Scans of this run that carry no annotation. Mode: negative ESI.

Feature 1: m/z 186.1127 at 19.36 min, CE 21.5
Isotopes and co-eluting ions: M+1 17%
strong (>30%): 186.1127 125.0959
medium (5-30%): 158.8922 142.8970
weak (<5%): 126.0998 141.9039 169.0859 139.8887 59.0125

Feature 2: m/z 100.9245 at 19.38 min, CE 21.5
strong (>30%): 100.9321 100.9246 99.9244
weak (<5%): 100.9629 100.8983

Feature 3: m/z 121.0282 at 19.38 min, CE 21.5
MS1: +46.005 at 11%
strong (>30%): 121.0281
weak (<5%): 94.0285 62.8978 80.0461

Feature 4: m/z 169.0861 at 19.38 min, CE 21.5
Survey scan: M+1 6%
strong (>30%): 125.0959 169.0861
medium (5-30%): 125.0595 71.0487 97.0644
weak (<5%): 83.0484 119.1112

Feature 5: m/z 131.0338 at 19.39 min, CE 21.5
strong (>30%): 113.9249 87.0436
medium (5-30%): 99.9242 131.0337 85.0643
weak (<5%): 69.0331

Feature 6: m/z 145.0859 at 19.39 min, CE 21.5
strong (>30%): 115.9194 100.9322
medium (5-30%): 116.9195 101.9325 99.9243 101.0594
weak (<5%): 116.9274 83.0487 145.0858 99.0801

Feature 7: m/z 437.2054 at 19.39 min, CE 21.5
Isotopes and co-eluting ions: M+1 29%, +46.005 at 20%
strong (>30%): 112.9842
medium (5-30%): 68.9942 219.1478
weak (<5%): 86.0712 127.0702 341.7511 53.9057

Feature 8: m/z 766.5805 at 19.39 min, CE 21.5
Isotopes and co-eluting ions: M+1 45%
strong (>30%): 112.9842
medium (5-30%): 68.9942

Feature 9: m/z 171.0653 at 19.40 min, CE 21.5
strong (>30%): 127.0752 171.0656
medium (5-30%): 109.0643 111.0804 127.1118 136.0021 149.8131 89.0678

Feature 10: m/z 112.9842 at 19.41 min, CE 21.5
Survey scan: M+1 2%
strong (>30%): 68.9942
medium (5-30%): 112.9843

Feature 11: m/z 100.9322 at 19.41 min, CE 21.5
strong (>30%): 100.9321 99.9243
medium (5-30%): 100.9246
weak (<5%): 101.0229

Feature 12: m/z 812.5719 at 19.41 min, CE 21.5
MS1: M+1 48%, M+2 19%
strong (>30%): 158.9744 115.9193
medium (5-30%): 100.9322

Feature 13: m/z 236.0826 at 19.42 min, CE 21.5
strong (>30%): 178.0398 176.0239
medium (5-30%): 174.0084 236.0828 204.9401 203.9395 103.9188 91.9303 145.9295 160.8855 162.8930

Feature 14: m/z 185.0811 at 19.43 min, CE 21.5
strong (>30%): 156.8938 141.0909 140.8986 185.0810
medium (5-30%): 125.0958 163.9674 123.0796 141.0548 148.8630

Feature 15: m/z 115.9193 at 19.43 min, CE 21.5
strong (>30%): 115.9194
medium (5-30%): 99.9244
weak (<5%): 70.4010

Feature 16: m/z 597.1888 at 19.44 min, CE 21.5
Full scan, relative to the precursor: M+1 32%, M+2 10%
strong (>30%): 158.9744 115.9194
medium (5-30%): 100.9321 112.9843
weak (<5%): 68.9942 410.7899 237.9041

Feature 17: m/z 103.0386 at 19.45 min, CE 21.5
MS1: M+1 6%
strong (>30%): 57.0331 100.9246 103.0386
medium (5-30%): 59.0487 58.0451

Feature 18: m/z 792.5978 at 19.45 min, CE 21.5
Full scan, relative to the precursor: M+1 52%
strong (>30%): 112.9843
medium (5-30%): 68.9942

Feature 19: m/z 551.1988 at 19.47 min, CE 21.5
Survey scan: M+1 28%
strong (>30%): 112.9843
medium (5-30%): 68.9943

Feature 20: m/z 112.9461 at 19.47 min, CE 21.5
strong (>30%): 68.9943

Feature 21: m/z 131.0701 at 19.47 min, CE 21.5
strong (>30%): 113.9249 87.0436 99.9243 131.0702
medium (5-30%): 85.0642 98.9378 69.0331 67.9490

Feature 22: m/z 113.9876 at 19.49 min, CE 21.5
strong (>30%): 68.9943 69.9976
medium (5-30%): 97.9299 113.9873
weak (<5%): 59.0487 105.8541

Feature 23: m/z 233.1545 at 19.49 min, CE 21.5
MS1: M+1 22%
strong (>30%): 233.1541
weak (<5%): 201.9402 200.9389 83.0487 159.0651 188.9422 97.0643 100.9243 137.0211

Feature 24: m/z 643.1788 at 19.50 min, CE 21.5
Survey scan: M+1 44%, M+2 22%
strong (>30%): 158.9745 115.9193
medium (5-30%): 100.9322
weak (<5%): 96.8797 380.7228

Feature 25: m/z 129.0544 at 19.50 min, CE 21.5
strong (>30%): 85.0282 99.9242 129.0547
medium (5-30%): 84.9373 101.0226 93.9465

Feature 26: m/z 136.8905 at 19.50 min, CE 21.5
strong (>30%): 136.8905
medium (5-30%): 93.0333

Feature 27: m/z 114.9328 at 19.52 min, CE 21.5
strong (>30%): 114.9328 99.9244
medium (5-30%): 68.9943 97.9299
weak (<5%): 71.0488 106.9794 87.8911

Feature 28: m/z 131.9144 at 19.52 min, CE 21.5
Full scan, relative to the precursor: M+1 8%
strong (>30%): 115.9194
medium (5-30%): 99.9244 100.9320

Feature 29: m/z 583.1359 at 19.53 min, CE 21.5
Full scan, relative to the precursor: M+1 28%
strong (>30%): 144.9224 115.9189
medium (5-30%): 100.9323 311.6983 172.1017 329.6984 208.9414

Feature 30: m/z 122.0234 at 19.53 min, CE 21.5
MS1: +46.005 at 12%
strong (>30%): 122.0235 94.0283
medium (5-30%): 71.1622 71.1655 71.1573
weak (<5%): 54.7605 58.4193

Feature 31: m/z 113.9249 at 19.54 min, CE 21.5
strong (>30%): 113.9249 68.9942 69.9976
medium (5-30%): 97.9299
weak (<5%): 57.0333 59.0487

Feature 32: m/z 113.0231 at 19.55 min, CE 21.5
strong (>30%): 68.9943

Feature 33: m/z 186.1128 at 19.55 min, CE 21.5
strong (>30%): 186.1127 125.0959
medium (5-30%): 158.8921 142.8974
weak (<5%): 139.8888 115.0383 169.0873 65.9747 85.8638

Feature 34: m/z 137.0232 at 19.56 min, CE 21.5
strong (>30%): 93.0331 137.0235 71.1596
medium (5-30%): 71.1639 71.1671 59.5275 91.5048 116.4410 65.5688 112.5062 71.1538 105.2193

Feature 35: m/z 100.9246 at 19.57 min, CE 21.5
strong (>30%): 100.9321 100.9246 99.9243
weak (<5%): 100.9028 100.9650 100.8967

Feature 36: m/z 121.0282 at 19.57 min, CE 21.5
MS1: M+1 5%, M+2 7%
strong (>30%): 121.0282
medium (5-30%): 70.8540 94.0285
weak (<5%): 55.7113 51.2763

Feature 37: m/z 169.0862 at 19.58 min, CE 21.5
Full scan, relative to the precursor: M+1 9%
strong (>30%): 125.0959 169.0861
medium (5-30%): 125.0595 71.0486 97.0641
weak (<5%): 113.1343 68.9322

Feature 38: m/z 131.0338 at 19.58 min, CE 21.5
strong (>30%): 113.9249 87.0438 99.9245 131.0339
medium (5-30%): 85.0645 98.9378 113.0228 85.0278

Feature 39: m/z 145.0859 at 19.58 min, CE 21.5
strong (>30%): 115.9194 100.9322
medium (5-30%): 116.9194 101.9326 99.9241
weak (<5%): 83.0485 101.0593 145.0860 116.9272 99.0799

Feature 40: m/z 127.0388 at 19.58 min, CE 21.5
strong (>30%): 83.0487 127.0389

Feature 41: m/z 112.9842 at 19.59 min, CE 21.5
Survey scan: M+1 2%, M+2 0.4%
strong (>30%): 68.9943
medium (5-30%): 112.9842

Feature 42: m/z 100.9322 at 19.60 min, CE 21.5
strong (>30%): 100.9321
weak (<5%): 83.9289

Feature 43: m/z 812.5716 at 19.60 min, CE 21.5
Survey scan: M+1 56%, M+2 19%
strong (>30%): 158.9745 115.9194
medium (5-30%): 100.9322

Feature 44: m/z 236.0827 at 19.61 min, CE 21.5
strong (>30%): 178.0404 176.0242 71.0516
medium (5-30%): 91.9299 203.9406 204.9400 103.9188 174.0082 71.0474 236.0845 107.9246 160.8848

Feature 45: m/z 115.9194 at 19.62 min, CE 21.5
strong (>30%): 115.9193
medium (5-30%): 99.9244

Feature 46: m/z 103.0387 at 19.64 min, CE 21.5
strong (>30%): 57.0330 103.0386 100.9244
medium (5-30%): 59.0487 99.9247

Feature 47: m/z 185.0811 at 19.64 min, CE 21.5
strong (>30%): 156.8937 140.8987 141.0910 185.0813
medium (5-30%): 125.0960 123.0802 141.9034 97.0640
weak (<5%): 138.8896 162.9640

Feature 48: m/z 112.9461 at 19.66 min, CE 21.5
strong (>30%): 68.9942
weak (<5%): 69.0175

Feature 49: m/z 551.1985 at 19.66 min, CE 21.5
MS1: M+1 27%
strong (>30%): 112.9842
medium (5-30%): 70.4519 68.9942
weak (<5%): 225.4480 57.8165 111.7660 84.4239

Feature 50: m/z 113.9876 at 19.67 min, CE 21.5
strong (>30%): 68.9943 69.9976
medium (5-30%): 113.9875 97.9299
weak (<5%): 59.0487 70.0283

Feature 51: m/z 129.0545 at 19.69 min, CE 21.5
strong (>30%): 85.0279 99.9242 129.0543 101.0226
medium (5-30%): 94.9940

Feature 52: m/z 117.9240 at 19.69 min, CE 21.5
strong (>30%): 117.9273 99.9244
medium (5-30%): 100.9245
weak (<5%): 101.9227

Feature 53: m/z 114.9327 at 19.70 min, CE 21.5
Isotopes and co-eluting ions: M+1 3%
strong (>30%): 114.9328 99.9243
medium (5-30%): 68.9943 97.9299
weak (<5%): 71.0487

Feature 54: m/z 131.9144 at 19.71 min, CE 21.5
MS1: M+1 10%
strong (>30%): 115.9194
medium (5-30%): 99.9243 100.9321

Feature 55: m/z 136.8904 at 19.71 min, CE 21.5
strong (>30%): 136.8905
medium (5-30%): 93.0331
weak (<5%): 91.9869

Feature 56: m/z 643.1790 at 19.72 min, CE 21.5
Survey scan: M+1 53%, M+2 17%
strong (>30%): 158.9745 115.9194
medium (5-30%): 100.9322
weak (<5%): 181.0431 216.9826 295.9087 173.0538 118.0100

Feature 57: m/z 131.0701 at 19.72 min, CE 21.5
strong (>30%): 113.9249 87.0436 99.9243 70.9183 131.0700
medium (5-30%): 85.0642

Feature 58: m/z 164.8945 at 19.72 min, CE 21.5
strong (>30%): 164.8956
medium (5-30%): 121.0283 121.0644
weak (<5%): 162.1068

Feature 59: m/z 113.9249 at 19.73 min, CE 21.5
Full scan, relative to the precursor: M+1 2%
strong (>30%): 113.9249 69.9976 68.9942
medium (5-30%): 97.9298
weak (<5%): 57.0330 59.0487 70.0283

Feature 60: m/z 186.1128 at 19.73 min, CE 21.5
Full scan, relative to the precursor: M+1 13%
strong (>30%): 186.1127 125.0959
medium (5-30%): 158.8921 142.8972
weak (<5%): 127.8883 142.0937 139.8876 175.0750 69.0338 129.0547 115.9195

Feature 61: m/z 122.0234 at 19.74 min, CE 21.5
strong (>30%): 122.0234 94.0284
medium (5-30%): 99.9718

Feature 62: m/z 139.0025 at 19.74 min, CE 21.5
strong (>30%): 71.0534 111.0073 139.0034
medium (5-30%): 78.9574 96.9581 66.9556

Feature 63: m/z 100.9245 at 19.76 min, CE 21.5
strong (>30%): 100.9246
weak (<5%): 83.9292

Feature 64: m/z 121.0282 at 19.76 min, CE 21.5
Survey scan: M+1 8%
strong (>30%): 121.0282
medium (5-30%): 94.0286

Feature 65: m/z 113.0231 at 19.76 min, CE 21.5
strong (>30%): 68.9942

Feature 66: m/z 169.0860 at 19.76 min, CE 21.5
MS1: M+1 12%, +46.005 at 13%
strong (>30%): 125.0958 169.0861
medium (5-30%): 125.0598 71.0487 97.0645
weak (<5%): 123.0794 141.8753

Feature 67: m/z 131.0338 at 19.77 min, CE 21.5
strong (>30%): 113.9248 87.0437
medium (5-30%): 99.9243 131.0338 85.0645 77.0976 51.0466

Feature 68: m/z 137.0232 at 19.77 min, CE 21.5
strong (>30%): 93.0331 137.0235

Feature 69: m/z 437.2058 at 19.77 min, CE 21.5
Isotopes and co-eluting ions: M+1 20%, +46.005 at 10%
strong (>30%): 112.9842
medium (5-30%): 68.9942
weak (<5%): 288.3234 232.0564 178.9271 54.9517 233.1785

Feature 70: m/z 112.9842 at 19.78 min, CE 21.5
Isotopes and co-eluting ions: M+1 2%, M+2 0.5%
strong (>30%): 68.9942
medium (5-30%): 112.9842

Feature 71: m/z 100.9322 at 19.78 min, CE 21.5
strong (>30%): 100.9321
weak (<5%): 70.7859

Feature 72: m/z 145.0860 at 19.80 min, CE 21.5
strong (>30%): 115.9194 100.9322
medium (5-30%): 116.9195 101.9324 99.9242 83.0488 145.0860
weak (<5%): 101.0593 99.0803 116.9273

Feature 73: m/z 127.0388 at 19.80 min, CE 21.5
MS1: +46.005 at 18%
strong (>30%): 83.0488 127.0384 107.0109

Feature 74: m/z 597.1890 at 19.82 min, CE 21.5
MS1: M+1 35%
strong (>30%): 158.9746 115.9194
medium (5-30%): 100.9321 112.9841
weak (<5%): 193.0006 353.7448 68.9316 569.5959

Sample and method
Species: Solanum lycopersicum
Acquired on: Thermo Q Exactive Plus Orbitrap
Extract: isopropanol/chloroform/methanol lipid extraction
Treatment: control (no waterlogging)
Strain: Moneymaker
Material: roots
Method: C30 reversed phase, negative mode
Run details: chromatography: Reversed phase; Thermo Accucore C30 (150 x 2.1mm,2.6um)
Title: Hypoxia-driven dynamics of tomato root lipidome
